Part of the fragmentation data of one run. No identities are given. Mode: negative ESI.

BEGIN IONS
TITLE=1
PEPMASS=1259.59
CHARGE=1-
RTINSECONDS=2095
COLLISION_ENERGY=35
1239.61 41
1238.53 34
1237.39 100
1224.19 9
1223.45 16
1221.62 22
1213.78 19
1211.33 38
1173.25 12
1140.38 10
1126.33 7
1098.29 8
1096.30 12
1095.64 23
1094.69 9
935.30 12
933.76 8
633.20 9
END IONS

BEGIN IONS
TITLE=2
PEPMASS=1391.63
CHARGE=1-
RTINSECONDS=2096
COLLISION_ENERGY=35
1372.34 10
1371.38 39
1370.34 84
1369.35 100
1354.99 21
1352.54 10
1350.29 10
1343.49 13
1260.53 9
1258.41 10
1257.38 20
1229.32 11
1228.54 29
1227.47 37
1226.08 9
1064.69 10
933.71 9
932.84 9
END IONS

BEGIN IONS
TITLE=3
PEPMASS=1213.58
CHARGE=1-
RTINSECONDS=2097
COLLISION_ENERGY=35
1082.36 3
1081.35 3
1052.33 61
1051.30 100
1049.37 8
920.41 5
919.38 7
890.34 9
889.34 10
757.36 4
END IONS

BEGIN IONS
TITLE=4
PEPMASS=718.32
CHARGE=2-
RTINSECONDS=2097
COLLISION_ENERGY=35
1346.37 31
1345.43 62
1344.62 9
1343.49 8
695.62 35
694.94 100
672.36 54
671.14 8
END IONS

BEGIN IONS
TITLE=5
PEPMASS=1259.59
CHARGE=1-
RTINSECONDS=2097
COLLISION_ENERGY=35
1242.27 15
1241.27 22
1240.23 15
1239.39 30
1238.37 79
1237.44 100
1224.29 12
1223.20 19
1221.44 17
1212.71 12
1211.44 39
1172.01 12
1098.41 32
1097.50 14
1096.31 27
1095.24 24
1077.42 12
752.32 14
END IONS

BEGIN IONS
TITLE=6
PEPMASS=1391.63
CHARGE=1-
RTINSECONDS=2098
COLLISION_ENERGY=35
1372.50 10
1371.51 17
1370.48 31
1369.52 100
1362.65 11
1355.68 12
1344.95 9
1259.42 14
1257.38 13
1256.33 12
1229.21 12
1228.48 27
1227.57 29
1226.59 15
1066.64 16
1065.47 13
1046.13 16
934.36 10
END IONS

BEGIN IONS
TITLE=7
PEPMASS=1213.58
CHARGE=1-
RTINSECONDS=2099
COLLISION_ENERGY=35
1082.52 3
1081.48 5
1052.38 66
1051.42 100
1050.62 12
1049.37 10
920.31 6
919.26 10
890.41 6
889.31 15
758.25 3
757.34 2
END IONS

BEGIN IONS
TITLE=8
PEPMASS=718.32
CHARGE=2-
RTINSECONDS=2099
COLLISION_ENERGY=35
1346.39 21
1345.33 44
1343.41 5
695.25 100
694.20 7
672.40 37
671.58 4
END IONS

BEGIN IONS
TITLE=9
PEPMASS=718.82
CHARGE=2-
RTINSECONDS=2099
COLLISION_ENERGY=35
1347.52 8
1346.46 21
1345.45 31
1344.71 4
1343.34 2
696.15 14
695.33 100
694.33 8
673.31 8
672.43 35
671.42 4
END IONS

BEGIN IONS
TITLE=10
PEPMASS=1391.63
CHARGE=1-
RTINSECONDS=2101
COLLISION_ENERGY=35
1371.54 50
1370.41 23
1369.35 100
1366.38 22
1356.75 16
1355.45 9
1354.67 18
1347.85 16
1343.66 10
1258.60 10
1256.39 12
1228.32 53
1227.11 66
1095.70 14
1066.49 11
1065.38 21
1049.55 17
1046.41 20
END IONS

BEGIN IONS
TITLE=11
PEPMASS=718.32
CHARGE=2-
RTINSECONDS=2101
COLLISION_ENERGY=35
1346.43 17
1345.41 32
1344.64 3
696.17 2
695.25 100
694.24 7
672.41 37
671.10 3
END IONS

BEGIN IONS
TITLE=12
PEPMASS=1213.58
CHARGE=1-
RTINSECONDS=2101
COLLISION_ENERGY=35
1082.41 2
1081.36 4
1052.33 63
1051.29 100
1049.35 13
920.42 5
919.32 8
890.45 7
889.28 11
758.37 2
757.42 3
END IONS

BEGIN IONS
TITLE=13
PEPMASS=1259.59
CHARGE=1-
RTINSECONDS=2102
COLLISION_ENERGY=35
1239.42 64
1238.40 65
1237.38 100
1234.69 36
1224.40 41
1223.48 25
1221.28 57
1212.24 41
1211.10 90
1167.32 39
1155.32 24
1096.22 28
1094.96 45
1065.58 25
1046.00 30
1035.39 23
642.36 25
619.42 27
END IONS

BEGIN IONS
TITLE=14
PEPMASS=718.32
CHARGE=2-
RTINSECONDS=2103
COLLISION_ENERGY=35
1346.47 18
1345.42 35
1344.69 5
1343.40 4
695.23 100
694.13 9
672.74 12
672.11 28
671.15 6
END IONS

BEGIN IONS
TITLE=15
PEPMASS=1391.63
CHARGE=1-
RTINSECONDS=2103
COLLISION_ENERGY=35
1372.58 28
1371.33 24
1370.52 55
1369.48 100
1365.00 24
1353.62 25
1350.39 26
1344.49 19
1343.70 20
1342.79 14
1258.78 58
1256.51 35
1230.46 13
1229.35 29
1227.55 51
1166.52 29
1065.33 15
933.38 24
END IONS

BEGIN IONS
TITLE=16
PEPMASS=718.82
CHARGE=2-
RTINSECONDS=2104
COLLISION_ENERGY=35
1347.44 8
1346.40 28
1345.33 60
1343.41 5
695.73 70
695.12 100
694.25 17
672.91 33
672.12 36
671.29 6
649.26 2
578.00 2
END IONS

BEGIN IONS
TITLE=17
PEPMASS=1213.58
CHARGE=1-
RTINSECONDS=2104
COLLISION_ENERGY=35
1165.40 6
1164.41 2
1082.27 3
1081.21 6
1080.23 2
1079.28 3
1052.34 68
1051.37 100
1050.71 19
1049.37 18
920.48 5
919.43 7
890.31 6
889.31 15
757.35 3
END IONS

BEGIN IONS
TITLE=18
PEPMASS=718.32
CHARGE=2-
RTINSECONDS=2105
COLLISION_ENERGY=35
1346.47 18
1345.44 42
1344.55 10
1343.37 11
695.22 100
694.13 21
672.33 37
671.33 12
END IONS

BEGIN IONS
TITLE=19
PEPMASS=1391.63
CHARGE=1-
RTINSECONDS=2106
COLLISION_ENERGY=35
1371.64 39
1370.40 100
1369.38 90
1368.41 16
1362.97 15
1360.86 14
1344.87 22
1343.57 38
1258.34 15
1256.37 42
1228.09 38
1165.47 20
1049.49 15
1047.44 41
1046.15 42
1045.42 15
934.98 20
933.49 62
END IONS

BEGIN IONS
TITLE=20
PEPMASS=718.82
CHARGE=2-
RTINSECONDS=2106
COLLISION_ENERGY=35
1347.55 5
1346.43 18
1345.38 32
1344.47 8
1343.35 12
696.16 12
695.28 100
694.25 27
686.09 2
673.31 5
672.46 38
671.36 13
END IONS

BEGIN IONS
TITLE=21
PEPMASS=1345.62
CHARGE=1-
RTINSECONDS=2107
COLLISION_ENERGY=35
1214.34 44
1213.39 100
1212.34 29
1211.39 52
1184.50 35
1183.43 81
1182.42 29
1181.34 52
1052.44 14
1051.39 23
1050.49 12
1049.37 11
890.47 3
889.39 9
888.33 2
887.34 5
END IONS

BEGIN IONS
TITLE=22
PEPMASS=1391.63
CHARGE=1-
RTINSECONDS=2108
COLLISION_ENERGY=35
1371.39 19
1370.54 49
1369.59 100
1344.30 32
1257.59 51
1256.62 42
1249.24 27
1230.39 24
1228.69 90
1227.49 68
1226.50 35
1225.82 39
1164.38 32
1098.41 20
1065.31 35
1047.35 54
1046.44 27
753.59 23
END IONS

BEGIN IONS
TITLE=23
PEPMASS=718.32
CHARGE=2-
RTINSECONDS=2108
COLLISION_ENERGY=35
1346.39 16
1345.43 44
1344.40 23
1343.41 35
695.24 100
694.31 83
672.76 16
672.00 50
671.13 24
649.11 2
END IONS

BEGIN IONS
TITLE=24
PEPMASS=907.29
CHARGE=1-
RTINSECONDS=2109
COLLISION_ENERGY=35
742.07 27
741.08 100
724.07 9
723.05 30
609.05 2
END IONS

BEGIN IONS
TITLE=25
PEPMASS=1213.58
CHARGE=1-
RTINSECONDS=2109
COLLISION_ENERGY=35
1166.31 5
1165.39 10
1164.71 6
1082.39 4
1081.39 10
1080.39 5
1079.32 9
1052.46 76
1051.39 100
1050.60 26
1049.39 28
920.52 6
919.40 9
918.57 3
917.28 3
890.44 10
889.41 11
757.51 4
END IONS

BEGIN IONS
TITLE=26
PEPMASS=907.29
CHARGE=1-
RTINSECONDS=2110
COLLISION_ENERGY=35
742.17 30
741.08 100
724.05 9
723.09 31
609.14 2
591.06 2
END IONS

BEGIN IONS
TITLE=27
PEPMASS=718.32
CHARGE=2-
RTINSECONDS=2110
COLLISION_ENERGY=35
1346.44 14
1345.36 39
1344.35 28
1343.32 48
695.19 70
694.17 100
686.04 2
672.77 13
671.95 46
671.16 36
649.18 3
END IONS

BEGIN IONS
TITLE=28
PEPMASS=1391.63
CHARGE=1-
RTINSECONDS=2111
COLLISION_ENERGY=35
1370.43 66
1369.36 100
1368.62 81
1346.68 25
1343.83 27
1299.42 18
1259.45 24
1257.35 37
1229.43 28
1228.68 18
1227.45 33
1226.66 52
1217.71 18
1096.27 29
1095.17 24
1094.30 20
1004.56 19
934.29 25
END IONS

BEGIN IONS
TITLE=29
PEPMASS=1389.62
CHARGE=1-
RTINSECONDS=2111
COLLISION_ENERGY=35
1369.34 77
1367.60 34
1356.58 17
1350.33 16
1349.43 34
1348.46 100
1341.68 25
1314.14 21
1255.65 28
1227.40 43
1226.38 14
1225.17 17
1224.19 23
1166.24 44
1165.32 56
1164.29 61
1065.52 22
1018.14 13
END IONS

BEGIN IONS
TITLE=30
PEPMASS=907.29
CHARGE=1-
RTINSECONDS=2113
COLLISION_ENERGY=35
742.07 29
741.14 100
724.09 9
723.05 31
609.07 2
END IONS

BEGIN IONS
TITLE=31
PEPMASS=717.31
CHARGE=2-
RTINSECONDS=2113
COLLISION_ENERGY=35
1345.56 5
1344.44 52
1343.38 73
694.70 51
694.01 100
686.16 3
671.86 38
671.11 75
662.31 5
649.32 2
END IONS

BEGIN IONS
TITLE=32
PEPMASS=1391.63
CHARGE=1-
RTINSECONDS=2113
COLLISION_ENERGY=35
1371.47 28
1370.48 43
1369.78 67
1369.00 38
1344.11 16
1257.51 14
1256.09 22
1230.38 33
1228.41 80
1227.45 100
1181.70 14
1171.34 13
1066.47 13
1065.43 12
1049.50 10
1047.32 11
934.35 16
933.40 16
END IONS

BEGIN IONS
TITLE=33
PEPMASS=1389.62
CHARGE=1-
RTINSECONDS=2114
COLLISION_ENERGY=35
1370.32 31
1369.39 67
1367.27 77
1363.67 32
1349.65 21
1348.51 100
1346.55 20
1337.29 24
1256.40 25
1255.54 47
1254.16 22
1227.28 49
1225.56 20
1166.37 57
1165.29 39
1164.29 29
1148.22 20
931.65 30
END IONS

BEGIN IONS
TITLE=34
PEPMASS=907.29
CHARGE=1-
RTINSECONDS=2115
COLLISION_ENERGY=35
742.06 32
741.12 100
724.07 10
723.09 29
609.09 2
END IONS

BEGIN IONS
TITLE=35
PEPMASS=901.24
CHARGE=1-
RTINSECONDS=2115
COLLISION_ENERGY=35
751.03 2
740.20 6
739.01 23
726.17 17
725.09 52
721.16 5
708.08 32
707.08 100
601.18 2
END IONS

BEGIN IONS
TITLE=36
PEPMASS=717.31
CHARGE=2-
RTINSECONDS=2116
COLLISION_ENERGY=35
1345.47 17
1344.36 30
1343.38 54
696.95 2
695.14 8
694.23 100
693.10 4
686.05 3
671.94 43
671.13 64
669.94 2
662.32 3
649.13 7
END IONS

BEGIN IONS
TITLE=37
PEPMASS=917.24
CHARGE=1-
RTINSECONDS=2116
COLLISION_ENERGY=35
755.18 5
742.15 30
741.10 100
724.07 4
723.11 18
END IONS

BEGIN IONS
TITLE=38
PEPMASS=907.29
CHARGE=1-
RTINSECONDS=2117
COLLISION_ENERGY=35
742.09 31
741.07 100
724.09 10
723.11 32
609.11 2
300.03 2
END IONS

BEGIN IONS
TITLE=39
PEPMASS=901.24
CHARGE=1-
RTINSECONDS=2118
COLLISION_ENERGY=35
751.17 4
740.14 5
739.08 22
726.06 18
725.12 47
721.08 5
708.19 28
707.07 100
END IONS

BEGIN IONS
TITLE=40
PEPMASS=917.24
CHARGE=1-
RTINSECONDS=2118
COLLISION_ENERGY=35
756.23 2
755.12 6
742.10 36
741.13 100
724.10 5
723.02 15
END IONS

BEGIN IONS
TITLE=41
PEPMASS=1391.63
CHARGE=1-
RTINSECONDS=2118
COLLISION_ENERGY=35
1370.51 23
1369.51 92
1363.53 38
1355.60 87
1350.42 16
1345.53 20
1342.96 39
1326.00 16
1319.38 19
1257.73 33
1256.24 17
1228.47 26
1227.49 18
1226.68 40
1215.90 14
1066.42 27
1065.42 100
950.59 17
END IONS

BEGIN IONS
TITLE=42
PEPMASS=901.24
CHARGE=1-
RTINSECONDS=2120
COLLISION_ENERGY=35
751.13 4
740.21 8
739.07 22
726.21 16
725.11 55
722.20 2
721.10 5
708.16 30
707.09 100
END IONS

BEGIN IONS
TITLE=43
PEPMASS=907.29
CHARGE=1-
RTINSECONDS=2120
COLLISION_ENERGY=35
742.09 31
741.08 100
724.08 11
723.09 31
609.21 2
END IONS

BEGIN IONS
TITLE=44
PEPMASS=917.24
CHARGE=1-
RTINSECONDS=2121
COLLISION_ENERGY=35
755.08 5
742.06 31
741.07 100
724.11 4
723.09 17
END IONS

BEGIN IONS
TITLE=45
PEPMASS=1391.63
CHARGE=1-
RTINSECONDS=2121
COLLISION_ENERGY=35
1371.53 13
1369.56 10
1366.18 8
1356.27 11
1355.46 53
1354.60 11
1344.50 9
1343.69 8
1342.47 8
1257.46 11
1256.58 8
1228.21 8
1067.60 16
1066.55 48
1065.58 100
1048.21 10
1047.39 13
935.15 7
END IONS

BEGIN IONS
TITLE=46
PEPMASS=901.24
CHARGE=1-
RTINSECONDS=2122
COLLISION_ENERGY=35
751.11 4
740.13 6
739.08 21
726.19 18
725.04 55
722.11 2
721.07 6
708.07 30
707.11 100
END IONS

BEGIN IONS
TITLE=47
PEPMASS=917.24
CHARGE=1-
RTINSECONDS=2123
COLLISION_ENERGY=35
755.09 4
742.06 31
741.10 100
724.13 5
723.00 16
END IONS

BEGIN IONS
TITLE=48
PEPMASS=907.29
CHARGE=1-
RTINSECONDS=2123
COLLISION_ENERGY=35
742.08 33
741.07 100
724.11 9
723.09 34
591.03 3
301.09 2
END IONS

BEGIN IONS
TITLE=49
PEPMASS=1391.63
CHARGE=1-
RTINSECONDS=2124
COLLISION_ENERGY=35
1371.53 3
1369.61 10
1362.77 2
1356.46 7
1355.32 44
1345.08 2
1344.07 2
1258.34 4
1257.48 2
1229.60 3
1228.83 6
1227.39 4
1165.15 2
1067.37 14
1066.37 37
1065.37 100
1047.90 14
933.58 2
END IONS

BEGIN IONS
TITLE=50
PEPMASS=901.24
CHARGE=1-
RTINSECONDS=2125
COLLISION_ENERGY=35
751.19 4
740.16 8
739.05 21
726.04 16
725.07 54
721.21 4
708.21 33
707.12 100
END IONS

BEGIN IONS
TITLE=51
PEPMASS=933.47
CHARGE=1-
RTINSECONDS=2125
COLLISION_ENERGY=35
916.40 22
915.40 43
772.30 38
771.33 100
754.37 13
753.36 26
735.32 4
610.40 3
609.32 7
591.31 3
END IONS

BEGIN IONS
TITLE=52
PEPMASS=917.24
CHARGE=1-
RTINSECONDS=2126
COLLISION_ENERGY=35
870.48 2
755.18 6
742.14 29
741.09 100
724.15 5
723.08 16
END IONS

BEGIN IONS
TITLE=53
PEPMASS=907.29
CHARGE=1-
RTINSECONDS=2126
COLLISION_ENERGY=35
871.05 3
742.00 30
741.05 100
724.18 9
723.13 28
301.07 2
300.17 4
END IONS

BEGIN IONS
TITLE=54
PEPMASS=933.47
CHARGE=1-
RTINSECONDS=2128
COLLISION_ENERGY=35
916.35 16
915.33 38
772.35 38
771.35 100
754.34 8
753.31 21
735.36 3
609.30 7
591.26 2
END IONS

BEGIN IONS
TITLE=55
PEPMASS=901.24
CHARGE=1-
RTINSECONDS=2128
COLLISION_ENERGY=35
855.47 2
751.12 5
740.23 3
739.21 17
726.19 19
725.08 53
721.15 5
708.07 27
707.08 100
575.08 2
END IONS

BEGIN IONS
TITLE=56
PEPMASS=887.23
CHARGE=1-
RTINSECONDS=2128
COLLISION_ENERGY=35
742.09 34
741.08 100
724.13 2
723.11 12
END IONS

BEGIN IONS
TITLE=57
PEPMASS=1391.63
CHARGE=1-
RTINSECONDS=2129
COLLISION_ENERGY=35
1371.45 6
1369.46 8
1363.54 16
1362.74 10
1356.45 6
1355.31 28
1347.99 5
1345.30 4
1344.35 5
1257.40 9
1229.31 6
1228.35 9
1166.82 4
1067.33 18
1066.37 78
1065.34 100
1047.24 14
934.48 3
END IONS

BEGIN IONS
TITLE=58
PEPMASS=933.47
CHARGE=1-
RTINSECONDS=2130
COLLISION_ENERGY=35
916.32 20
915.32 38
772.33 35
771.30 100
754.33 8
753.34 20
735.29 3
609.25 7
591.39 3
END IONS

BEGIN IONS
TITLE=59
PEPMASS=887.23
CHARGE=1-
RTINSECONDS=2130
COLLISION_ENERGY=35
742.21 31
741.13 100
724.15 3
723.02 10
END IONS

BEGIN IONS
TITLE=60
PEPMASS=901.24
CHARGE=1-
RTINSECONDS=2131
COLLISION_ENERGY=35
882.83 2
856.61 2
855.31 4
854.50 5
853.09 4
830.54 3
751.11 3
740.26 7
739.15 28
726.17 20
725.08 55
721.96 3
721.15 2
708.18 35
707.09 100
601.11 3
END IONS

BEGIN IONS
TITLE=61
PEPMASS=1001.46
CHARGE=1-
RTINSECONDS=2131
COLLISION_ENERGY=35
956.13 4
955.24 100
END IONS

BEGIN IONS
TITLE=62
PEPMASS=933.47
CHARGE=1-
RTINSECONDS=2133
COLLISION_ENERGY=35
916.42 18
915.38 40
772.31 40
771.27 100
754.36 8
753.35 24
735.35 3
609.25 6
591.31 2
END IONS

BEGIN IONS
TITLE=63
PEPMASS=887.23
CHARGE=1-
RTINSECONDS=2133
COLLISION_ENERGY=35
742.10 27
741.11 100
724.20 2
723.08 10
END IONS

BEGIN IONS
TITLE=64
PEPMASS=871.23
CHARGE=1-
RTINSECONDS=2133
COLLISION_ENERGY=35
752.05 3
751.05 7
726.07 32
725.10 89
708.17 32
707.06 100
END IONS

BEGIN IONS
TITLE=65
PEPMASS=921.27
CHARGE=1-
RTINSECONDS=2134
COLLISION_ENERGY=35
904.07 2
903.08 4
878.13 20
877.12 46
875.33 3
742.05 34
741.05 100
724.07 9
723.10 28
619.04 3
609.00 5
591.16 3
301.00 3
END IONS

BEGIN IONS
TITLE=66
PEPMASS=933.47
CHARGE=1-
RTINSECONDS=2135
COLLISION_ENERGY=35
916.35 16
915.31 40
772.37 38
771.34 100
754.26 8
753.28 23
735.56 2
726.13 2
610.38 3
609.25 12
591.33 3
END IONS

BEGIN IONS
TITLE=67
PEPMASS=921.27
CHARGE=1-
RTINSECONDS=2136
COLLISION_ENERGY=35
903.09 3
878.14 23
877.13 47
742.06 30
741.11 100
724.10 11
723.09 27
609.13 4
591.02 2
301.04 4
END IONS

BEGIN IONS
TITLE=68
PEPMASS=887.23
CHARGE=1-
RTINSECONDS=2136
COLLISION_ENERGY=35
742.05 30
741.10 100
724.19 3
723.10 9
END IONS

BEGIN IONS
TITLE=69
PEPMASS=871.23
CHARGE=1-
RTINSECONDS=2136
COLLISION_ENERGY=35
751.03 8
726.04 24
725.08 89
708.18 32
707.08 100
END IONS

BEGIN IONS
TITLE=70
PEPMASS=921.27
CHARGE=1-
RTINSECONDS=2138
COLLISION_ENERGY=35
903.09 4
878.08 20
877.12 50
742.06 31
741.10 100
724.13 9
723.16 30
609.09 5
301.15 3
END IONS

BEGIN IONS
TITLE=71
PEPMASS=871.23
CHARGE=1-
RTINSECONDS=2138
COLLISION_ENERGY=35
751.08 5
726.13 29
725.02 99
708.06 35
707.10 100
END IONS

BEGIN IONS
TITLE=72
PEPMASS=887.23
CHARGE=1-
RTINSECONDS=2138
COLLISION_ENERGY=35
742.06 30
741.03 100
724.09 4
723.12 12
END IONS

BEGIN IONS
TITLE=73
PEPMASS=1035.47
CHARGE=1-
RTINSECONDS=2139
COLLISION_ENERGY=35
991.30 100
END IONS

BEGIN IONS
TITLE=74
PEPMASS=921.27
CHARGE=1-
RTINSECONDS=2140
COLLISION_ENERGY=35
904.20 3
903.10 5
878.20 20
877.15 47
742.17 33
741.12 100
724.19 11
723.03 28
619.05 2
609.05 5
301.10 4
END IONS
